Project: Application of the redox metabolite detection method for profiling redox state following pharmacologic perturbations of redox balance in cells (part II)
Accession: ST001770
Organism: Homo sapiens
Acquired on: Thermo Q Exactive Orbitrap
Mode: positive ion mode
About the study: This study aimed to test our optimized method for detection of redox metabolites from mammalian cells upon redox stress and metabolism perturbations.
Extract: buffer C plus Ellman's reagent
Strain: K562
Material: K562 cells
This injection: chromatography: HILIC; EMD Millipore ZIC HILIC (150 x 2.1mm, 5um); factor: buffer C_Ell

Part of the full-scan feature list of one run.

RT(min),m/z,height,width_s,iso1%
10.87,529.985,1.1e6,9,-
10.87,397.164,9.9e5,30,18
10.87,214.090,9.7e5,59,-
10.87,725.925,8.0e5,17,26
10.87,741.902,3.1e5,17,-
10.87,219.005,2.2e5,9,-
10.87,322.112,2.1e5,15,-
10.87,747.906,1.5e5,30,-
10.87,291.047,1.3e5,11,-
10.87,396.091,1.2e5,11,-
10.87,730.069,1.1e5,9,-
10.87,768.030,9.9e4,9,-
10.87,304.247,9.2e4,226,-
10.87,139.050,9.0e4,224,-
10.87,276.155,8.7e4,11,-
10.87,244.066,6.6e4,9,-
10.87,293.097,6.3e4,9,-
10.87,308.090,6.2e4,19,-
10.87,114.055,5.4e4,9,-
10.87,399.249,4.9e4,11,-
10.91,710.034,4.8e5,13,31
10.91,205.081,3.3e5,15,-
10.91,212.084,1.5e5,41,-
10.91,260.044,1.5e5,15,-
10.91,205.154,8.3e4,17,-
10.91,290.123,7.2e4,22,-
10.91,798.040,6.9e4,13,-
10.94,336.104,1.9e5,13,-
10.94,553.060,1.8e5,19,-
10.94,508.052,1.6e5,11,-
10.94,177.957,1.0e5,15,-
10.94,218.984,9.9e4,24,-
10.94,235.169,9.7e4,192,-
10.94,426.102,8.5e4,9,-
10.94,260.087,5.0e4,11,-
10.94,347.166,4.9e4,11,-
10.98,627.948,9.6e5,19,23
10.98,546.999,4.0e5,13,24
10.98,262.050,3.0e5,41,-
10.98,586.975,3.0e5,15,-
10.98,97.991,1.9e5,28,-
10.98,551.951,1.1e5,15,-
10.98,567.969,1.0e5,26,-
10.98,123.040,1.0e5,19,-
10.98,137.059,1.0e5,17,-
10.98,463.097,9.1e4,13,-
10.98,346.124,9.0e4,24,-
10.98,525.029,8.2e4,15,-
10.98,126.999,7.7e4,13,-
10.98,691.067,6.9e4,15,-
10.98,203.006,6.6e4,19,-
10.98,139.018,6.3e4,30,-
10.98,189.179,5.9e4,19,-
10.98,212.080,5.7e4,9,-
10.98,172.097,5.0e4,17,-
11.02,545.949,5.7e5,13,-
11.02,643.925,2.5e5,24,-
11.02,228.195,2.0e5,362,-
11.02,212.086,1.2e5,30,-
11.02,119.035,8.7e4,17,-
11.02,560.924,8.1e4,9,-
11.02,238.180,6.8e4,122,-
11.02,359.084,6.2e4,9,-
11.02,265.179,6.0e4,19,-
11.02,935.027,5.9e4,11,-
11.05,184.081,2.2e5,9,-
11.05,97.028,2.1e5,15,-
11.05,281.099,9.6e4,24,-
11.05,97.027,9.5e4,19,-
11.05,134.117,9.4e4,19,-
11.05,158.081,4.8e4,85,-
11.09,176.037,9.1e5,13,-
11.09,912.003,4.5e5,15,21
11.09,298.114,3.7e5,11,-
11.09,567.061,3.7e5,15,20
11.09,274.014,3.2e5,13,-
11.09,266.088,1.0e5,39,-
11.09,158.027,1.0e5,13,-
11.09,274.971,9.9e4,15,-
11.09,431.384,9.5e4,100,-
11.09,307.032,7.4e4,11,-
11.09,292.981,7.0e4,13,-
11.09,426.090,7.0e4,9,-
11.09,247.093,6.6e4,22,-
11.09,290.123,6.5e4,85,-
11.09,365.206,6.0e4,11,-
11.09,178.950,5.4e4,13,-
11.12,589.043,7.2e5,15,17
11.12,132.077,6.2e5,63,-
11.12,226.055,2.8e5,20,-
11.12,366.096,2.3e5,11,-
11.12,809.010,2.0e5,11,-
11.12,319.113,1.3e5,15,-
11.12,737.993,8.9e4,11,-
11.12,448.363,8.0e4,19,-
11.12,753.969,7.4e4,11,-
11.12,309.165,7.4e4,17,-
11.12,120.044,6.7e4,11,-
11.12,131.162,5.9e4,22,-
11.12,933.980,5.9e4,11,-
11.12,502.986,5.9e4,11,-
11.12,319.160,5.9e4,9,-
11.12,434.334,5.4e4,59,-
11.16,188.175,5.9e5,76,-
11.16,231.011,1.9e5,37,-
11.16,426.990,1.8e5,13,-
11.16,254.086,1.4e5,15,-
11.16,611.025,1.4e5,15,-
11.16,358.233,7.2e4,105,-
11.16,198.128,6.3e4,100,-
11.16,253.102,6.0e4,13,-
11.16,399.249,4.7e4,15,-
11.20,303.047,1.0e6,20,9
11.20,300.107,8.5e5,13,15
11.20,191.066,4.8e5,15,-
11.20,364.065,2.5e5,15,-
11.20,538.083,2.1e5,13,-
11.20,282.096,2.1e5,13,-
11.20,372.544,1.6e5,20,-
11.20,551.967,1.2e5,41,-
11.20,244.190,1.1e5,222,-
11.20,129.066,5.7e4,54,-
11.20,710.076,5.6e4,9,-
11.20,366.115,5.3e4,15,-
11.23,744.082,3.5e5,15,23
11.23,343.039,2.2e5,13,-
11.23,321.057,1.1e5,13,-
11.23,665.038,8.2e4,17,-
11.23,134.045,7.6e4,17,-
11.23,120.055,6.0e4,13,-
11.27,233.124,2.5e5,15,-
11.27,172.060,1.3e5,11,-
11.27,241.154,1.1e5,231,-
11.27,334.124,1.0e5,11,-
11.27,811.994,8.3e4,9,-
11.27,450.018,7.1e4,46,-
11.27,130.086,6.7e4,13,-
11.27,282.221,6.5e4,33,-
11.27,278.202,6.3e4,98,-
11.27,463.146,5.6e4,72,-
11.27,169.122,5.1e4,28,-
11.27,100.039,4.9e4,26,-
11.31,261.036,1.0e6,13,7
11.31,207.005,6.9e5,15,-
11.31,278.063,5.2e5,13,-
11.31,408.160,4.7e5,15,16
11.31,521.066,3.8e5,11,-
11.31,287.087,3.7e5,11,-
11.31,768.031,3.4e5,13,-
11.31,543.048,3.1e5,11,-
11.31,306.094,3.0e5,13,-
11.31,333.057,2.5e5,20,-
11.31,790.012,2.4e5,11,-
11.31,158.045,1.6e5,13,-
11.31,269.076,1.2e5,11,-
11.31,488.164,1.2e5,13,-
11.31,373.050,1.1e5,17,-
11.31,475.202,1.1e5,11,-
11.31,565.030,1.0e5,9,-
11.31,177.050,9.9e4,11,-
11.31,538.164,7.3e4,28,-
11.31,364.099,6.8e4,9,-
11.31,90.091,6.2e4,118,-
11.34,243.026,1.1e6,15,7
11.34,631.169,6.2e5,11,27
11.34,449.076,4.4e5,13,11
11.34,343.053,2.9e5,13,-
11.34,587.109,2.3e5,11,-
11.34,402.977,2.2e5,13,-
11.34,378.186,1.6e5,13,-
11.34,241.081,8.7e4,9,-
11.34,109.028,8.2e4,13,-
11.34,298.992,7.8e4,13,-
11.34,362.119,7.1e4,11,-
11.34,174.128,7.0e4,83,-
11.34,221.149,6.6e4,13,-
11.34,88.039,6.1e4,9,-
11.34,223.063,5.2e4,44,-
11.34,145.049,4.9e4,15,-
11.38,391.043,1.1e5,13,-
11.38,260.052,9.5e4,13,-
11.38,172.169,6.3e4,105,-
11.41,484.276,8.8e5,15,23
11.41,187.000,8.6e5,17,-
11.41,370.073,4.2e5,15,-
11.41,140.995,3.4e5,20,-
11.41,383.399,1.9e5,104,29
11.41,184.082,1.1e5,15,-
11.41,265.055,7.9e4,22,-
11.41,351.068,7.8e4,24,-
11.41,265.008,6.5e4,9,-
11.41,86.096,6.4e4,33,-
11.41,490.993,6.2e4,11,-
11.41,204.026,5.7e4,17,-
11.41,290.268,4.9e4,39,-
11.45,442.146,6.7e5,17,20
11.45,746.097,6.5e5,17,24
11.45,404.025,3.7e5,20,-
11.45,243.073,2.1e5,26,-
11.45,204.147,1.4e5,20,-
11.45,428.275,1.1e5,139,-
11.45,426.007,9.6e4,20,-
11.45,158.096,7.4e4,189,-
11.45,262.139,7.3e4,22,-
11.45,203.142,7.1e4,13,-
11.45,372.065,6.8e4,48,-
11.45,400.243,6.4e4,48,-
11.45,254.086,5.9e4,15,-
11.45,368.063,5.5e4,22,-
11.45,131.162,5.4e4,11,-
11.49,208.982,3.9e5,20,-
11.49,290.145,2.2e5,15,-
11.49,295.093,1.7e5,15,-
11.49,230.964,1.6e5,22,-
11.49,263.087,1.5e5,22,-
11.49,464.128,1.3e5,15,-
11.49,336.139,1.1e5,11,-
11.49,172.152,7.5e4,174,-
11.52,304.161,3.5e5,13,-
11.52,252.992,1.3e5,20,-
11.52,291.082,9.6e4,11,-
11.52,768.078,9.2e4,28,-
11.52,372.951,7.7e4,17,-
11.52,276.155,7.5e4,9,-
11.52,350.922,6.2e4,15,-
11.52,395.122,6.1e4,11,-
11.52,328.940,5.5e4,15,-
11.52,253.102,5.5e4,22,-
11.52,227.175,5.3e4,72,-
11.56,645.130,2.5e5,15,28
11.56,181.008,1.3e5,20,-
11.56,394.145,6.5e4,11,-
11.60,323.068,1.4e5,13,-
11.60,206.055,1.2e5,48,-
11.60,618.448,8.3e4,13,-
11.60,189.179,5.8e4,39,-
11.60,240.924,5.5e4,28,-
11.60,667.112,5.2e4,11,-
11.60,532.384,4.7e4,13,-
11.63,142.948,6.3e5,35,-
11.63,262.906,2.8e5,31,-
11.63,192.050,2.3e5,13,-
11.63,706.225,2.2e5,41,-
11.63,617.822,1.8e5,44,82
11.63,706.368,1.8e5,17,-
11.63,205.086,9.1e4,192,-
11.63,380.857,8.3e4,31,-
11.63,220.133,6.7e4,113,-
11.63,300.891,6.4e4,31,-
11.63,172.133,6.3e4,98,-
11.63,409.183,5.0e4,35,-
11.63,148.080,4.8e4,24,-
11.67,617.947,3.4e5,48,-
11.67,340.080,2.0e5,11,-
11.67,705.938,1.7e5,24,-
11.67,164.930,1.4e5,31,-
11.67,382.865,8.8e4,28,-
11.67,218.984,8.2e4,37,-
11.67,464.373,6.8e4,92,-
11.67,166.107,5.7e4,113,-
11.67,371.265,5.4e4,15,-
11.67,275.934,4.8e4,33,-
11.71,205.154,6.2e5,20,10
11.71,618.198,2.2e5,33,-
11.71,201.984,2.2e5,15,-
11.71,245.947,5.4e4,9,-
11.71,143.039,5.1e4,33,-
11.71,237.107,4.8e4,13,-
11.74,289.139,4.8e4,44,-
11.78,168.989,3.9e5,11,-
11.78,238.037,3.1e5,13,-
11.78,212.953,2.5e5,11,-
11.78,190.971,2.4e5,11,-
11.78,467.996,2.2e5,20,-
11.78,150.979,2.0e5,11,-
11.78,657.122,1.4e5,15,-
11.78,164.128,1.2e5,28,-
11.78,332.911,7.9e4,13,-
11.78,166.086,7.2e4,146,-
11.78,177.957,6.7e4,35,-
11.78,131.162,6.3e4,100,-
11.78,489.964,5.9e4,11,-
11.78,74.060,5.9e4,55,-
11.78,173.103,5.6e4,15,-
11.78,72.081,5.2e4,41,-
11.78,399.346,4.9e4,26,-
11.82,307.082,7.7e5,15,25
11.82,635.140,5.8e5,15,27
11.82,454.096,3.9e5,13,10
11.82,234.076,2.9e5,48,-
11.82,399.144,2.0e5,52,23
11.82,129.138,1.9e5,35,-
11.82,619.165,1.3e5,13,-
11.82,309.165,1.1e5,31,-
11.82,476.078,9.2e4,13,-
11.82,112.112,5.8e4,24,-
11.82,128.953,5.5e4,20,-
11.82,112.050,5.4e4,15,-
11.82,220.117,4.9e4,26,-
11.82,669.077,4.7e4,9,-
11.85,277.102,3.6e5,15,-
11.85,618.072,2.5e5,41,-
11.85,706.082,2.3e5,39,-
11.85,706.510,1.0e5,26,-
11.85,308.081,8.9e4,7,-
11.85,618.448,6.4e4,28,-
11.85,310.086,5.9e4,11,-
11.85,203.006,5.6e4,31,-
11.89,147.113,3.2e5,13,-
11.89,590.089,2.7e5,15,21
11.89,130.086,1.8e5,15,-
11.89,298.187,1.5e5,11,-
11.89,259.092,1.0e5,15,-
11.89,612.070,8.7e4,11,-
11.89,129.102,8.3e4,15,-
11.92,199.169,1.5e5,248,-
11.92,466.013,8.7e4,33,-
11.92,86.096,5.6e4,11,-
11.92,287.221,5.4e4,76,-
11.92,230.175,5.4e4,33,-
11.96,339.263,9.0e5,105,21
11.96,284.196,6.2e5,102,19
11.96,285.069,1.2e5,13,-
11.96,271.053,1.1e5,11,-
11.96,178.122,5.1e4,9,-
11.96,447.346,4.9e4,31,-
11.96,127.061,4.9e4,13,-
11.96,219.195,4.9e4,61,-
11.96,106.086,4.8e4,24,-
11.96,399.250,4.8e4,31,-
12.00,620.897,1.2e5,20,-
12.00,212.105,1.1e5,11,-
12.00,257.153,1.0e5,57,-
12.00,322.076,7.2e4,11,-
12.00,253.102,7.2e4,20,-
12.00,150.026,5.1e4,100,-
12.03,245.076,5.5e5,15,11
12.03,522.922,1.1e5,22,-
12.03,285.182,4.9e4,35,-
12.07,249.071,9.1e5,13,10
12.07,506.943,8.5e5,20,29
12.07,528.941,4.8e5,20,-
12.07,547.971,4.2e5,17,26
12.07,968.942,2.7e5,13,-
12.07,524.955,2.1e5,17,-
12.07,299.013,2.1e5,22,-
12.07,604.922,2.0e5,17,-
12.07,990.919,1.6e5,13,-
12.07,288.083,1.3e5,15,-
12.07,648.888,1.2e5,17,-
12.07,626.900,1.1e5,17,-
12.07,499.002,9.9e4,20,-
12.07,184.065,9.7e4,26,-
12.07,505.068,9.3e4,20,-
12.07,97.027,7.8e4,20,-
12.07,740.847,6.6e4,20,-
12.07,141.091,6.1e4,28,-
12.07,474.991,5.1e4,9,-
12.07,265.179,4.8e4,52,-
12.11,259.021,7.5e5,15,7
12.11,310.008,7.3e5,11,-
12.11,444.031,7.0e5,39,11
12.11,194.084,4.2e5,163,-
12.11,292.981,4.2e5,11,-
12.11,621.939,3.4e5,15,-
12.11,187.000,2.9e5,11,-
12.11,523.971,2.8e5,17,20
12.11,142.938,2.7e5,17,-
12.11,563.948,2.3e5,22,-
12.11,277.031,2.3e5,20,-
12.11,338.039,2.3e5,11,-
12.11,212.087,2.0e5,24,-
12.11,322.089,1.8e5,13,-
12.11,212.043,1.7e5,17,-
12.11,405.008,1.6e5,20,-
12.11,422.035,1.6e5,13,-
12.11,314.963,1.3e5,13,-
12.11,642.873,1.1e5,17,-
12.11,262.887,1.1e5,17,-
12.11,530.033,1.1e5,17,-
12.11,97.029,1.1e5,17,-
12.11,140.995,1.1e5,13,-
12.11,204.086,1.1e5,20,-
12.11,109.028,9.6e4,13,-
12.11,724.072,8.7e4,15,-
12.11,168.989,8.2e4,11,-
12.11,218.974,8.0e4,13,-
12.11,623.936,7.0e4,13,-
12.11,208.045,6.4e4,20,-
12.11,169.133,5.8e4,41,-
12.11,325.042,5.7e4,9,-
12.11,139.018,5.6e4,63,-
12.11,225.071,5.4e4,15,-
12.11,426.991,5.1e4,13,-
12.11,198.112,5.1e4,13,-
12.11,123.117,5.0e4,94,-
12.14,212.091,3.4e5,22,-
12.14,243.026,3.0e5,15,-
12.14,137.983,1.9e5,11,-
12.14,176.994,1.8e5,11,-
